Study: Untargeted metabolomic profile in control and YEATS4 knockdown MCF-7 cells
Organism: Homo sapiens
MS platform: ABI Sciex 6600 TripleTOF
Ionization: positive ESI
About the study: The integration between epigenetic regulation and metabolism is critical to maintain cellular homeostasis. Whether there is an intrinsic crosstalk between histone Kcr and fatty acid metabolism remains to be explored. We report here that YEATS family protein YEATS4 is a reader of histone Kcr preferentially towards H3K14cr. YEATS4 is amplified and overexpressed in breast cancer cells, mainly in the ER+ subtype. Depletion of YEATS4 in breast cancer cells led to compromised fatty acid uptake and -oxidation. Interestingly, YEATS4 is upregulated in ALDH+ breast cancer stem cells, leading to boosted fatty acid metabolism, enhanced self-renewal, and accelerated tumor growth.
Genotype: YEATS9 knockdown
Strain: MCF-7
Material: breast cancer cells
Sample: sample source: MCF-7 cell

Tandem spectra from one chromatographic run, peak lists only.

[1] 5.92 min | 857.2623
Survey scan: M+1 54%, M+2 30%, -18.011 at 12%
857.2670 | 100; 711.1825 | 72; 689.2125 | 44; 359.1040 | 15; 513.1357 | 15; 521.1575 | 15; 526.2195 | 15; 527.1775 | 15; 697.2012 | 15; 69.0202 | 8; 69.9151 | 8; 90.8615 | 8; 95.0084 | 8; 113.0599 | 8; 226.1637 | 8; 260.0096 | 8; 281.0263 | 8; 281.6910 | 8; 286.2523 | 8; 343.6699 | 8; 390.8586 | 8; 412.8538 | 8; 448.3699 | 8; 519.5289 | 8; 528.1718 | 8; 543.1433 | 8; 575.1355 | 8; 588.2221 | 8

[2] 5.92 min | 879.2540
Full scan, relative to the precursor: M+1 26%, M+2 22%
879.2475 | 100; 543.1401 | 70; 711.1975 | 59; 695.2136 | 40; 527.1743 | 22; 733.1889 | 22; 191.0507 | 13; 207.0201 | 13; 857.2587 | 13; 359.1093 | 9; 689.2162 | 9; 775.1566 | 9; 857.4809 | 9; 225.1799 | 4; 300.7770 | 4; 359.3037 | 4; 375.0649 | 4; 387.9523 | 4; 397.0567 | 4; 419.7960 | 4; 528.1653 | 4; 530.4254 | 4; 539.6052 | 4; 547.1071 | 4; 557.2122 | 4; 585.0599 | 4; 597.4198 | 4; 613.6144 | 4

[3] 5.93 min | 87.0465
44.0133 | 100; 44.9987 | 67; 43.0195 | 33; 50.0374 | 33; 70.0386 | 33; 82.9107 | 33; 40.0518 | 29; 42.0325 | 29; 47.0281 | 29; 51.0555 | 29; 51.9491 | 29; 53.0407 | 29; 54.0640 | 29; 64.9229 | 29; 66.9979 | 29; 73.9096 | 29; 81.9271 | 29; 85.0603 | 29

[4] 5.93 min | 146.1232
87.0471 | 100; 43.0195 | 85; 45.0354 | 75; 60.0829 | 43; 58.0673 | 6; 44.0506 | 4

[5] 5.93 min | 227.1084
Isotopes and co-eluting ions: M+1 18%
84.0471 | 100; 56.0515 | 16

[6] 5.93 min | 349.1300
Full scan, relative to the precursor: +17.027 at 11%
171.0829 | 100; 142.0330 | 64; 84.0471 | 42; 170.0367 | 34; 130.0518 | 27; 245.0747 | 27; 76.0207 | 20; 147.0868 | 20; 227.0503 | 20; 291.0805 | 20; 191.0489 | 14; 199.0565 | 14; 56.0336 | 7; 65.9529 | 7; 71.0431 | 7; 106.1080 | 7; 114.0454 | 7; 119.0902 | 7; 136.0428 | 7; 144.8929 | 7; 145.1129 | 7; 152.8937 | 7; 154.0515 | 7; 157.0100 | 7; 159.0062 | 7; 162.0260 | 7; 169.0485 | 7; 179.0446 | 7

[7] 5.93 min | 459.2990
459.2979 | 100; 130.0534 | 16; 170.0312 | 16; 191.0508 | 16; 200.1506 | 16; 313.0923 | 16; 359.1149 | 16; 397.0739 | 16; 84.0806 | 8; 86.0951 | 8; 104.1139 | 8; 142.0330 | 8; 143.1608 | 8; 147.0885 | 8; 162.0117 | 8; 164.0465 | 8; 171.0773 | 8; 177.1709 | 8; 182.8425 | 8; 184.0741 | 8; 189.1693 | 8; 199.0466 | 8; 207.0182 | 8; 208.0224 | 8; 240.0581 | 8; 244.1077 | 8; 245.1187 | 8; 283.0870 | 8

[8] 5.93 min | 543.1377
207.0223 | 100; 375.0815 | 67; 359.1096 | 30; 191.0450 | 20; 397.0710 | 14; 543.1339 | 14; 147.0748 | 5; 459.3099 | 5; 358.0105 | 3; 527.1585 | 3

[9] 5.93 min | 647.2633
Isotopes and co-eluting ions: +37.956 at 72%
647.2615 | 100; 191.0489 | 42; 359.1016 | 31; 207.0263 | 21; 375.0652 | 21; 501.0691 | 21; 50.0374 | 10; 51.9329 | 10; 68.9631 | 10; 130.0085 | 10; 147.0868 | 10; 189.9897 | 10; 213.2171 | 10; 346.1706 | 10; 353.0895 | 10; 397.0627 | 10; 407.4237 | 10; 414.3174 | 10; 427.9731 | 10; 432.3161 | 10; 443.1954 | 10; 464.4839 | 10; 469.2970 | 10; 493.1011 | 10; 505.1924 | 10; 516.9890 | 10; 521.1226 | 10; 527.1424 | 10

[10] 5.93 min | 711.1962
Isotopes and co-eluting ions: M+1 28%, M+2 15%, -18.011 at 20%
527.1714 | 100; 543.1307 | 91; 375.0842 | 50; 565.1060 | 28; 207.0243 | 21; 359.0989 | 17; 397.0794 | 9; 647.2794 | 9; 90.0156 | 4; 128.8972 | 4; 152.1769 | 4; 172.8355 | 4; 191.0528 | 4; 215.0557 | 4; 224.1311 | 4; 242.2426 | 4; 298.0754 | 4; 337.0844 | 4; 346.0738 | 4; 348.7247 | 4; 360.0557 | 4; 364.2465 | 4; 381.0906 | 4; 382.2630 | 4; 386.6996 | 4; 395.8510 | 4; 458.3346 | 4; 474.1196 | 4

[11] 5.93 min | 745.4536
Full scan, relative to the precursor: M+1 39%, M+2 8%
745.4557 | 100

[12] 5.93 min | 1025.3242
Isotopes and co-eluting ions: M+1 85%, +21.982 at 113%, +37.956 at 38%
745.4480 | 100; 1025.3322 | 6

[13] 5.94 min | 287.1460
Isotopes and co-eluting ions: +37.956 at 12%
70.0656 | 100; 84.0471 | 91; 115.0546 | 21; 56.0536 | 16; 127.0863 | 10; 155.0876 | 10; 44.0133 | 5; 55.0230 | 5; 85.0330 | 5; 87.0589 | 5; 95.0167 | 5; 116.0699 | 5; 124.0047 | 5; 125.0350 | 5; 186.0298 | 5; 214.1210 | 5; 222.8914 | 5; 234.1224 | 5; 257.7148 | 5; 186.8108 | 4; 186.9760 | 4; 187.8591 | 4; 194.0149 | 4; 196.0757 | 4; 196.7710 | 4; 197.1793 | 4; 198.9990 | 4; 199.1616 | 4

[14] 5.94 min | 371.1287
136.0690 | 100; 129.0568 | 80; 239.1640 | 80; 97.0286 | 60; 70.0668 | 40; 111.0457 | 40; 116.0744 | 40; 218.0503 | 40; 274.1916 | 40; 71.0845 | 20; 73.0470 | 20; 83.0477 | 20; 101.0650 | 20; 109.8803 | 20; 110.0748 | 20; 134.0064 | 20; 155.0911 | 20; 167.0972 | 20; 172.0567 | 20; 175.1173 | 20; 176.0485 | 20; 185.1013 | 20; 201.0244 | 20; 211.1291 | 20; 219.0413 | 20; 227.1223 | 20; 255.0325 | 20; 256.1874 | 20

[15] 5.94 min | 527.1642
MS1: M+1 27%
359.1042 | 100; 191.0469 | 87; 381.0824 | 21; 527.1682 | 18

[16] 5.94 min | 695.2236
527.1650 | 100; 359.1016 | 33; 549.1409 | 12; 191.0469 | 7; 381.0851 | 3

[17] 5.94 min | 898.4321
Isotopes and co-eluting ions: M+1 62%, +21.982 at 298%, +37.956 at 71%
898.4419 | 100; 527.1553 | 33; 359.1016 | 18; 695.2067 | 18; 549.1409 | 12; 695.3995 | 12; 730.1597 | 12; 146.8499 | 6; 191.0489 | 6; 316.0160 | 6; 381.0961 | 6; 543.1044 | 6; 573.2737 | 6; 598.2587 | 6; 692.2566 | 6; 695.8628 | 6; 711.2168 | 6; 718.3143 | 6; 759.9608 | 6; 825.1979 | 6; 840.4351 | 6; 863.2568 | 6; 879.2231 | 6; 880.2402 | 6; 880.3987 | 6; 656.8792 | 5; 660.2441 | 5; 661.1364 | 5

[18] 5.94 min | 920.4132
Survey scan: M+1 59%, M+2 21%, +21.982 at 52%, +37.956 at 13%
920.4120 | 100; 898.5346 | 4; 917.5662 | 4; 343.9046 | 2; 527.1585 | 2; 581.2390 | 2; 615.8380 | 2; 641.2936 | 2; 695.1475 | 2; 752.5519 | 2; 808.2572 | 2; 843.2078 | 2; 847.1096 | 2; 847.6700 | 2; 870.6971 | 2; 891.1104 | 2; 894.1840 | 2; 898.0038 | 2; 898.1555 | 2; 656.4506 | 2; 665.2949 | 2; 665.6791 | 2; 667.1267 | 2; 667.3808 | 2; 669.8301 | 2; 671.1766 | 2; 673.0201 | 2; 675.7208 | 2

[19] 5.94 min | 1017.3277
920.4036 | 100; 513.1425 | 26; 681.2117 | 26; 695.1993 | 26; 849.2748 | 26; 871.2529 | 26; 885.2718 | 26; 944.1757 | 26; 45.0552 | 13; 80.0175 | 13; 130.1159 | 13; 206.9192 | 13; 216.9973 | 13; 277.8105 | 13; 287.7953 | 13; 330.3683 | 13; 421.9039 | 13; 445.4794 | 13; 469.9701 | 13; 505.4830 | 13; 527.1908 | 13; 544.8253 | 13; 569.3234 | 13; 584.2584 | 13; 641.3007 | 13; 693.8253 | 13; 753.2383 | 13; 783.7538 | 13

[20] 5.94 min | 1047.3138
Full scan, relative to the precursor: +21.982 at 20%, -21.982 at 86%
1047.3285 | 100; 901.2665 | 22; 711.2093 | 16; 863.2775 | 12; 543.1241 | 9; 695.1993 | 9; 879.2690 | 9; 1017.3197 | 9; 344.1627 | 6; 527.1682 | 6; 871.2736 | 6; 974.4048 | 6; 974.6681 | 6; 200.1088 | 3; 205.8814 | 3; 207.0304 | 3; 210.0991 | 3; 253.8780 | 3; 272.9294 | 3; 286.8211 | 3; 288.1125 | 3; 293.1318 | 3; 508.7681 | 3; 519.8112 | 3; 532.7913 | 3; 533.2942 | 3; 545.1271 | 3; 547.5974 | 3

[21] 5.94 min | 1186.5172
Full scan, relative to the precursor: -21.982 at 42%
1186.5121 | 100; 901.2327 | 11; 1047.2921 | 11; 451.3331 | 6; 676.7404 | 6; 850.2908 | 6; 879.2274 | 6; 1040.3135 | 6; 1047.5377 | 6; 1114.2631 | 6; 252.8043 | 3; 270.2012 | 3; 275.3330 | 3; 293.3484 | 3; 295.8909 | 3; 527.1682 | 3; 530.7236 | 3; 545.8065 | 3; 546.1415 | 3; 727.2083 | 3; 727.3750 | 3; 737.7097 | 3; 753.9366 | 3; 754.0910 | 3; 772.4167 | 3; 773.9408 | 3; 786.1202 | 3; 788.5020 | 3

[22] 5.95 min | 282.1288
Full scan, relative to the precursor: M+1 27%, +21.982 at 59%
120.0706 | 100; 116.0728 | 75; 43.0203 | 50; 74.0618 | 50; 85.0330 | 50; 98.0598 | 50; 102.0605 | 50; 161.0755 | 50; 61.0299 | 25; 81.0313 | 25; 87.0365 | 25; 94.0478 | 25; 97.0285 | 25; 101.0620 | 25; 104.1138 | 25; 136.0541 | 25; 139.9785 | 25; 144.0785 | 25; 162.0813 | 25; 186.0794 | 25; 202.0796 | 25; 210.0785 | 25; 223.9983 | 25; 228.1165 | 25; 246.1008 | 25; 180.1933 | 21; 180.8070 | 21; 180.9922 | 21

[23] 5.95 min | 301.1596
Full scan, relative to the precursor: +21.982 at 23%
70.0644 | 100; 130.0564 | 50; 147.0798 | 50; 209.0125 | 50; 51.0073 | 25; 127.0861 | 25; 141.0664 | 25; 155.0857 | 25; 170.0310 | 25; 185.0265 | 25; 198.9830 | 25; 292.1649 | 25; 191.0176 | 21; 193.1523 | 21; 194.0440 | 21; 197.0370 | 21; 198.0800 | 21; 200.2160 | 21; 202.2354 | 21; 203.0477 | 21; 204.1064 | 21; 207.0119 | 21; 208.1762 | 21; 208.8256 | 21; 213.1040 | 21; 215.9467 | 21; 220.1198 | 21; 221.1636 | 21

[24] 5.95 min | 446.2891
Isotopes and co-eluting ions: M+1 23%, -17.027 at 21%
446.2891 | 100; 211.1268 | 35; 333.2017 | 25; 152.0588 | 10; 184.0796 | 10; 201.1277 | 10; 219.1534 | 10; 228.1547 | 10; 298.1552 | 10; 375.2744 | 10; 122.0715 | 5; 169.1105 | 5; 170.0475 | 5; 175.1171 | 5; 178.1091 | 5; 178.9184 | 5; 183.1274 | 5; 191.0409 | 5; 206.0526 | 5; 219.0057 | 5; 236.1846 | 5; 243.1247 | 5; 278.0936 | 5; 287.1779 | 5; 306.0916 | 5; 328.2715 | 5; 332.1584 | 5; 346.1022 | 5

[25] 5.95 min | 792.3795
792.3890 | 100; 446.2950 | 19; 207.0200 | 13; 219.1388 | 13; 527.1515 | 13; 529.1345 | 13; 646.1564 | 13; 160.1262 | 6; 191.0409 | 6; 228.1229 | 6; 255.0749 | 6; 270.1085 | 6; 335.2005 | 6; 342.9745 | 6; 359.1039 | 6; 368.0297 | 6; 372.2449 | 6; 377.1034 | 6; 399.0109 | 6; 410.9854 | 6; 428.2838 | 6; 445.4997 | 6; 455.1863 | 6; 471.3354 | 6; 528.1490 | 6; 529.7004 | 6; 550.1716 | 6; 608.3964 | 6

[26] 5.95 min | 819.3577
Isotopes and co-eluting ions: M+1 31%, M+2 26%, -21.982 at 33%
819.3696 | 100; 792.3653 | 6; 792.8638 | 6; 207.0261 | 4; 359.1145 | 4; 527.1805 | 4; 746.1841 | 4; 86.1029 | 2; 156.0814 | 2; 189.9895 | 2; 191.0351 | 2; 230.1694 | 2; 263.8945 | 2; 274.9527 | 2; 323.7093 | 2; 357.7841 | 2; 360.7676 | 2; 370.0438 | 2; 375.0865 | 2; 387.1277 | 2; 396.0687 | 2; 406.0939 | 2; 408.0646 | 2; 410.1937 | 2; 482.1766 | 2; 490.0936 | 2; 528.1458 | 2; 544.1426 | 2

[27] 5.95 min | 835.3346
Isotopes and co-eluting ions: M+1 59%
819.3535 | 100; 513.1355 | 34; 689.1828 | 34; 527.1385 | 26; 191.0428 | 17; 359.1172 | 17; 650.3322 | 17; 667.1804 | 17; 172.9184 | 9; 207.0200 | 9; 209.0552 | 9; 235.2934 | 9; 253.1370 | 9; 340.1071 | 9; 346.6985 | 9; 352.3528 | 9; 356.0716 | 9; 357.0827 | 9; 372.1527 | 9; 497.2599 | 9; 574.3806 | 9; 584.1796 | 9; 587.1351 | 9; 596.1047 | 9; 596.9011 | 9; 603.2734 | 9; 610.6968 | 9; 651.5728 | 9

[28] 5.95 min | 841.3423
841.3429 | 100; 695.2134 | 15; 673.2308 | 11; 835.3287 | 9; 527.1580 | 7; 191.0487 | 4; 207.0281 | 4; 393.9487 | 4; 505.1823 | 4; 543.1595 | 4; 772.8339 | 4; 835.4384 | 4; 184.0910 | 2; 215.9570 | 2; 219.1471 | 2; 223.9730 | 2; 257.0606 | 2; 273.1613 | 2; 275.2511 | 2; 277.0517 | 2; 290.8045 | 2; 298.7646 | 2; 343.7687 | 2; 345.1042 | 2; 359.1145 | 2; 416.1269 | 2; 446.2267 | 2; 464.2986 | 2

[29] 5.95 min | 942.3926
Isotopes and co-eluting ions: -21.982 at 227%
942.3834 | 100; 841.4733 | 13; 841.3551 | 10; 522.6727 | 6; 527.1741 | 6; 673.2308 | 6; 735.1193 | 6; 869.2452 | 6; 869.7177 | 6; 179.0500 | 3; 191.9043 | 3; 192.0270 | 3; 207.0140 | 3; 210.7553 | 3; 254.0278 | 3; 354.1542 | 3; 359.1012 | 3; 378.2122 | 3; 488.2100 | 3; 489.7918 | 3; 520.4229 | 3; 523.8397 | 3; 528.1813 | 3; 529.5905 | 3; 530.5482 | 3; 616.3535 | 3; 651.1029 | 3; 675.5338 | 3

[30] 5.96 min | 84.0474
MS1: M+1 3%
56.0535 | 100; 84.0444 | 74; 42.0351 | 51; 41.0406 | 26; 55.0240 | 11; 43.0074 | 5; 44.0123 | 5; 40.0189 | 5; 46.0635 | 5; 50.0642 | 5; 52.9496 | 5; 55.8916 | 5; 56.9970 | 5; 60.0055 | 5; 60.9958 | 5; 65.0146 | 5; 66.0373 | 5; 67.0795 | 5; 69.0564 | 5; 73.0446 | 5; 79.1136 | 5; 81.0946 | 5

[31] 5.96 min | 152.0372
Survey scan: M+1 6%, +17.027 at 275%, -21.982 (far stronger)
106.0659 | 100; 107.0728 | 100; 56.0503 | 67; 77.0411 | 67; 134.0664 | 67; 41.0397 | 33; 79.0473 | 33; 111.9582 | 33; 123.0486 | 33; 124.0765 | 33; 137.0987 | 33; 43.0203 | 29; 50.9963 | 29; 54.0009 | 29; 57.0034 | 29; 58.0587 | 29; 59.0491 | 29; 59.9815 | 29; 62.9451 | 29; 65.9814 | 29; 67.0588 | 29; 69.0377 | 29; 78.9424 | 29; 84.0457 | 29; 93.0433 | 29; 94.1146 | 29; 95.0686 | 29; 105.8648 | 29

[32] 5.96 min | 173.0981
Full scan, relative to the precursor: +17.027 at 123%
70.0656 | 100; 116.0743 | 21; 56.0503 | 14; 82.0657 | 14; 83.0604 | 14; 84.0483 | 14; 100.0797 | 14; 128.0226 | 14; 67.0542 | 7; 69.0517 | 7; 85.0291 | 7; 96.0716 | 7; 98.0598 | 7; 110.0732 | 7; 118.0693 | 7; 127.0402 | 7; 134.0616 | 7; 42.0124 | 6; 43.9517 | 6; 47.0618 | 6; 48.9665 | 6; 73.0338 | 6; 77.0398 | 6; 77.9739 | 6; 78.0956 | 6; 79.0411 | 6; 112.0281 | 6; 114.1083 | 6

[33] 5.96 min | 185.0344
124.0077 | 100; 56.9652 | 70; 87.0994 | 56; 96.0123 | 56; 102.9698 | 56; 45.0326 | 28; 67.9815 | 28; 70.0656 | 28; 97.9944 | 28; 98.9861 | 28; 109.9907 | 28; 112.0103 | 28; 125.0034 | 28; 126.0095 | 28; 56.0535 | 14; 58.0694 | 14; 58.9800 | 14; 61.0870 | 14; 65.9654 | 14; 69.0669 | 14; 71.0608 | 14; 75.9398 | 14; 83.0015 | 14; 83.9749 | 14; 97.0521 | 14; 100.9900 | 14; 102.0094 | 14; 113.9867 | 14

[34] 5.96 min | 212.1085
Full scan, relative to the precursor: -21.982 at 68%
84.0805 | 100; 45.0344 | 40; 67.0576 | 40; 95.0618 | 40; 109.9936 | 40; 166.0957 | 40; 167.0843 | 40; 57.0724 | 20; 70.0291 | 20; 82.0631 | 20; 88.0292 | 20; 89.0620 | 20; 98.0654 | 20; 101.0267 | 20; 127.0893 | 20; 128.1260 | 20; 140.8211 | 20; 143.0211 | 20; 151.0726 | 20; 152.0744 | 20; 42.9457 | 17; 123.0642 | 17; 124.0859 | 17; 125.1040 | 17; 129.1685 | 17; 130.0869 | 17; 138.9297 | 17; 139.8356 | 17

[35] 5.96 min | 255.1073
123.0580 | 100; 106.0341 | 9; 57.0321 | 4; 85.0304 | 4; 97.0313 | 4

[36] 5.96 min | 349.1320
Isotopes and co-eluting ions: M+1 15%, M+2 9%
171.0827 | 100; 84.0457 | 99; 142.0362 | 75; 130.0516 | 67; 123.0564 | 45; 170.0347 | 36; 245.0701 | 31; 76.0255 | 27; 227.0564 | 23; 162.0294 | 19; 252.1073 | 19; 147.0866 | 14; 291.0754 | 14; 59.0621 | 9; 116.0213 | 9; 126.0553 | 9; 137.0641 | 9; 144.0144 | 9; 153.0691 | 9; 159.0114 | 9; 199.0543 | 9; 203.0557 | 9; 229.0769 | 9; 82.0657 | 5; 98.0654 | 5; 135.0658 | 5; 154.0601 | 5; 157.0855 | 5

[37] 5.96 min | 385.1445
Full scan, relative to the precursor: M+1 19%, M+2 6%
136.0672 | 100; 134.0306 | 84; 88.0239 | 24; 250.0830 | 4

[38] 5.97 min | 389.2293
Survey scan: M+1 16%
389.2265 | 100; 134.0323 | 70; 136.0672 | 57; 259.1559 | 28; 70.0667 | 23; 74.0630 | 23; 86.0989 | 23; 113.0748 | 17; 158.1017 | 17; 175.1302 | 17; 229.1407 | 17; 46.0664 | 11; 84.0805 | 11; 88.0266 | 11; 100.0544 | 11; 101.0620 | 11; 112.0936 | 11; 114.0677 | 11; 116.0743 | 11; 129.0630 | 11; 144.0768 | 11; 171.1231 | 11; 201.1038 | 11; 203.1538 | 11; 215.1069 | 11; 225.1355 | 11; 241.1390 | 11; 292.1289 | 11

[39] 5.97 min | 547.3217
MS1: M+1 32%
547.3206 | 100; 311.1949 | 3; 294.1718 | 2; 529.3221 | 2; 389.2376 | 2; 400.2414 | 2; 530.2958 | 1; 155.0822 | 1; 365.2097 | 1; 382.2351 | 1; 484.2990 | 1; 70.0691 | 1; 115.0892 | 1; 127.0861 | 1; 207.0261 | 1; 269.1693 | 1; 276.1588 | 1; 283.1931 | 1; 293.1820 | 1; 329.2067 | 1; 337.2079 | 1; 340.0527 | 1; 354.2415 | 1; 376.2169 | 1; 393.2433 | 1; 512.2922 | 1; 545.6385 | 1

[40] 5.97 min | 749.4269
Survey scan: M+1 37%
547.3239 | 100; 749.4315 | 92; 359.0959 | 6; 365.2016 | 6; 376.2088 | 6; 400.2470 | 6

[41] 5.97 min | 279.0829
149.0292 | 100; 201.0540 | 21; 85.0783 | 8; 57.0724 | 5; 130.0548 | 4; 81.0351 | 3

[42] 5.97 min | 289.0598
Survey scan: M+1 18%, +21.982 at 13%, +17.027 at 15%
149.0257 | 100; 140.0201 | 72; 186.0315 | 72; 112.0207 | 43; 243.0479 | 43; 85.0796 | 29; 214.0282 | 29; 71.0631 | 14; 72.0844 | 14; 73.0914 | 14; 84.0870 | 14; 99.0588 | 14; 101.0634 | 14; 102.0264 | 14; 116.0122 | 14; 121.0288 | 14; 129.1636 | 14; 130.0500 | 14; 144.1139 | 14; 152.0900 | 14; 158.0399 | 14; 168.0065 | 14; 169.0392 | 14; 181.9748 | 14; 201.0560 | 14; 215.0801 | 14; 254.2024 | 14; 278.0514 | 14

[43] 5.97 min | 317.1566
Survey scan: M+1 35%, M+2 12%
70.0656 | 100; 147.0866 | 56; 155.0892 | 33; 119.0962 | 22; 127.0924 | 22; 140.0251 | 22; 145.0636 | 22; 185.0265 | 22; 202.0975 | 22; 44.0524 | 11; 84.0831 | 11; 98.0375 | 11; 101.0719 | 11; 116.0743 | 11; 117.0636 | 11; 129.1093 | 11; 152.0276 | 11; 156.0550 | 11; 163.0416 | 11; 168.0120 | 11; 171.0128 | 11; 173.0977 | 11; 186.0276 | 11; 207.9856 | 11; 210.0887 | 11; 212.1101 | 11; 214.0323 | 11; 238.0543 | 11

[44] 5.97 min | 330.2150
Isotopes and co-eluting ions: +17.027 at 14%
330.2172 | 100; 72.0785 | 29; 124.0828 | 29; 142.0931 | 29; 198.0977 | 29; 229.1598 | 29; 235.1145 | 29; 286.1832 | 29; 44.9213 | 15; 70.0656 | 15; 84.0779 | 15; 97.1061 | 15; 98.9902 | 15; 110.0673 | 15; 116.0758 | 15; 141.9842 | 15; 146.0878 | 15; 152.0865 | 15; 168.0466 | 15; 179.1196 | 15; 184.0795 | 15; 207.1251 | 15; 217.9836 | 15; 243.1246 | 15; 245.0480 | 15; 253.1191 | 15; 271.1419 | 15; 285.0621 | 15

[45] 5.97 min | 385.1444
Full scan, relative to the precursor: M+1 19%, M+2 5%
136.0672 | 100; 134.0306 | 88; 88.0239 | 20; 250.0785 | 5; 97.0299 | 3

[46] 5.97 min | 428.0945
136.0672 | 100; 134.0306 | 54; 88.0252 | 16; 169.0995 | 11; 191.0525 | 11; 196.0518 | 11; 385.2634 | 11; 40.0340 | 5; 56.0493 | 5; 97.0368 | 5; 110.0762 | 5; 119.0348 | 5; 121.0272 | 5; 122.0591 | 5; 141.1048 | 5; 155.0332 | 5; 160.1511 | 5; 167.9883 | 5; 198.9770 | 5; 225.0512 | 5; 232.0773 | 5; 242.0236 | 5; 247.0872 | 5; 260.0503 | 5; 270.1708 | 5; 274.7267 | 5; 285.1404 | 5; 285.8647 | 5

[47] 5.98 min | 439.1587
439.1537 | 100; 109.0098 | 3; 125.0223 | 3; 126.0584 | 3; 210.0194 | 3; 232.0538 | 3; 244.1403 | 3; 253.0297 | 3; 267.0498 | 3; 326.1919 | 3; 328.0805 | 3; 334.0282 | 3; 369.9599 | 3; 395.1461 | 3; 276.0374 | 3; 277.0914 | 3; 278.0092 | 3; 278.1358 | 3; 278.8558 | 3; 280.7505 | 3; 280.9083 | 3; 281.2759 | 3; 283.1268 | 3; 283.7278 | 3; 285.1262 | 3; 287.1778 | 3; 303.0576 | 3; 306.1407 | 3

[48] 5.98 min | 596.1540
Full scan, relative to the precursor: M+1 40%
596.1561 | 100; 428.0976 | 75; 439.1508 | 75; 346.2956 | 50; 359.0771 | 50; 63.9807 | 25; 165.8205 | 25; 188.9468 | 25; 191.0564 | 25; 194.8612 | 25; 246.1867 | 25; 260.0457 | 25; 265.7447 | 25; 333.9820 | 25; 336.1506 | 25; 389.0074 | 25; 398.1270 | 25; 439.7253 | 25; 449.2063 | 25; 449.9810 | 25; 450.1271 | 25; 460.9915 | 25; 470.4997 | 25; 480.4006 | 25; 491.0584 | 25; 498.1376 | 25; 513.1418 | 25; 527.1707 | 25

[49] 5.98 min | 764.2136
596.1458 | 100; 191.0525 | 40; 400.2554 | 40; 596.2830 | 40; 108.9100 | 20; 109.8433 | 20; 207.0180 | 20; 327.1546 | 20; 341.9861 | 20; 359.1091 | 20; 378.1548 | 20; 388.1763 | 20; 396.7793 | 20; 415.7026 | 20; 428.1063 | 20; 441.0435 | 20; 469.1137 | 20; 474.2016 | 20; 478.7787 | 20; 527.1772 | 20; 528.1425 | 20; 543.1332 | 20; 557.1058 | 20; 592.1720 | 20; 596.6263 | 20; 609.0794 | 20; 615.0910 | 20; 618.0502 | 20

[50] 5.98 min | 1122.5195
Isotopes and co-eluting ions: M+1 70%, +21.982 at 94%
106.8489 | 100; 144.8961 | 100; 200.2199 | 100; 237.2679 | 100; 357.8638 | 100; 377.7941 | 100; 412.4510 | 100; 451.7477 | 100; 478.0656 | 100; 495.9694 | 100; 596.1286 | 100; 623.1969 | 100; 741.8484 | 100; 764.0992 | 100; 764.2546 | 100; 764.3828 | 100; 851.0521 | 100; 892.3094 | 100; 942.3487 | 100; 954.3065 | 100; 976.7256 | 100; 1049.6206 | 100; 1062.2936 | 100; 1086.4171 | 100; 1113.3517 | 100; 596.2865 | 86; 597.1481 | 86; 597.3611 | 86

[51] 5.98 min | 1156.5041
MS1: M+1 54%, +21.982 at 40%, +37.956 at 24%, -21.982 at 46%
1156.4906 | 100; 1122.5146 | 23; 143.1387 | 6; 203.9739 | 6; 230.8137 | 6; 272.2329 | 6; 348.1025 | 6; 455.5311 | 6; 637.5258 | 6; 639.1271 | 6; 694.5686 | 6; 695.2021 | 6; 699.3399 | 6; 773.4081 | 6; 776.6124 | 6; 782.5925 | 6; 790.7836 | 6; 864.8007 | 6; 962.7954 | 6; 992.5616 | 6; 993.4606 | 6; 1016.6774 | 6; 1054.5073 | 6; 1058.2939 | 6; 1079.8354 | 6; 1083.4777 | 6; 1097.1486 | 6; 1113.2391 | 6
